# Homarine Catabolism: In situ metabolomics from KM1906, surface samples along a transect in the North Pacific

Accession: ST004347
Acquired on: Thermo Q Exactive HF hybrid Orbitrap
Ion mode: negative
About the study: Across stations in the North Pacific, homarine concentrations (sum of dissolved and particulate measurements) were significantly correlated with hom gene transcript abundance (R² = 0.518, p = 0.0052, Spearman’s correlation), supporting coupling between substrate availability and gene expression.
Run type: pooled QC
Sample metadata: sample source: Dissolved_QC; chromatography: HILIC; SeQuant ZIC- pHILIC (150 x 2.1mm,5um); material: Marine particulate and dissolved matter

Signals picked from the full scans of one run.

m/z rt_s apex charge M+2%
110.043 900 5.1e4 - -
133.040 900 4.9e4 - -
212.134 901 8.9e4 - -
235.122 901 6.6e4 - -
283.630 901 5.4e4 - -
152.035 901 5.3e4 - -
498.833 902 5.1e4 - -
99.044 903 4.1e4 - -
122.967 905 2.0e5 - -
173.046 905 5.3e4 - -
262.908 906 1.1e5 - -
249.970 906 5.4e4 - -
77.968 908 6.1e4 - -
300.904 909 7.4e4 - -
87.008 909 5.7e4 - -
299.914 909 5.5e4 - -
61.002 910 1.5e5 - -
256.237 911 5.8e4 - -
274.881 911 5.3e4 - -
396.866 911 4.5e4 - -
514.836 912 3.8e4 - -
197.958 912 3.4e4 - -
82.029 913 3.3e5 - -
131.036 913 2.5e5 - -
97.040 913 1.7e5 - -
135.056 913 8.5e4 - -
227.299 913 7.2e4 - -
115.003 913 4.1e4 - -
165.041 913 3.9e4 - -
196.936 913 3.6e4 - -
157.051 914 1.7e5 - -
135.944 915 1.5e5 - -
195.992 915 1.4e5 - -
184.063 915 7.6e4 - -
74.992 915 6.4e4 - -
173.047 916 6.8e4 - -
66.009 917 3.0e5 - -
82.040 917 2.8e5 - -
120.056 917 2.8e5 - -
95.024 917 2.4e5 - -
65.997 917 2.3e5 - -
107.024 917 2.3e5 - -
124.051 917 2.3e5 - -
107.043 917 2.1e5 - -
138.067 917 1.8e5 - -
108.019 917 1.8e5 - -
162.067 917 1.7e5 - -
125.035 917 1.6e5 - -
177.078 917 1.5e5 - -
99.019 917 1.4e5 - -
69.008 917 1.4e5 - -
121.040 917 1.4e5 - -
140.046 917 1.1e5 - -
113.035 917 8.4e4 - -
94.029 917 7.4e4 - -
72.992 917 5.0e4 - -
185.083 917 4.8e4 - -
164.082 917 4.5e4 - -
123.601 917 2.8e4 - -
61.004 918 4.3e4 - -
195.906 919 2.7e5 - -
117.018 919 7.6e4 - -
338.896 919 4.7e4 - -
140.965 922 4.2e4 - -
214.081 923 3.1e5 - -
238.870 923 1.1e5 - -
172.062 924 7.6e4 - -
184.968 924 7.3e4 - -
133.040 924 7.3e4 - -
234.872 924 6.8e4 - -
93.018 924 5.8e4 - -
183.067 924 4.3e4 - -
376.892 925 3.9e4 - -
240.871 925 1.5e5 - -
237.125 925 6.6e4 - -
242.873 925 4.7e4 - -
237.871 926 1.0e5 - -
84.019 926 7.6e4 - -
113.035 926 5.3e4 - -
215.082 926 4.0e4 - -
236.870 927 5.9e4 - -
63.961 927 4.6e4 - -
357.885 927 4.2e4 - -
239.872 928 5.7e4 - -
120.019 928 5.0e4 - -
148.051 929 3.3e5 - -
105.045 929 3.1e5 - -
82.029 929 2.5e5 - -
211.913 929 2.5e5 - -
171.067 929 2.4e5 - -
150.067 929 2.3e5 - -
134.035 929 2.3e5 - -
122.035 929 2.0e5 - -
159.067 929 2.0e5 - -
186.078 929 1.8e5 - -
110.035 929 1.5e5 - -
114.019 929 1.1e5 - -
212.241 929 1.1e5 - -
144.056 929 9.0e4 - -
173.083 929 8.4e4 - -
